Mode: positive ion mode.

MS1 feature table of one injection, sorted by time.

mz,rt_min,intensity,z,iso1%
128.957,0.12,3.2e1,-,-
143.956,0.13,1.7e1,-,-
158.007,0.14,1.3e1,-,-
117.939,0.17,2.1e1,-,-
135.943,0.17,6.1e0,-,-
114.968,0.17,6.1e0,-,-
142.968,0.20,1.5e1,-,-
111.025,0.21,7.1e0,-,-
118.942,0.25,8.1e0,-,-
113.966,0.26,4.2e1,-,-
159.973,0.26,1.1e1,-,-
154.997,0.30,8.1e0,-,-
114.975,0.30,1.1e1,-,-
303.881,0.30,7.1e0,-,-
117.940,0.33,1.6e1,-,-
157.998,0.35,9.1e0,-,-
128.953,0.36,3.4e1,-,-
182.975,0.37,6.1e0,-,-
114.971,0.45,7.9e0,-,-
158.006,0.47,1.3e1,-,-
102.094,0.48,7.1e0,-,-
391.282,0.50,6.1e0,-,-
112.956,0.55,1.0e1,-,-
117.941,0.57,1.5e1,-,-
241.892,0.58,8.1e0,-,-
135.947,0.58,7.1e0,-,-
145.929,0.59,2.0e1,-,-
128.956,0.61,3.6e1,-,-
143.962,0.62,1.9e1,-,-
186.959,0.66,2.4e1,-,-
139.971,0.66,1.1e1,-,-
145.938,0.67,2.6e1,-,-
901.787,0.70,2.5e1,-,-
567.843,0.70,2.5e1,-,-
597.853,0.70,1.5e1,-,-
556.866,0.71,5.1e1,-,-
285.902,0.71,4.9e1,-,-
442.874,0.71,4.5e1,-,-
584.896,0.71,4.0e1,-,-
784.821,0.71,3.8e1,-,-
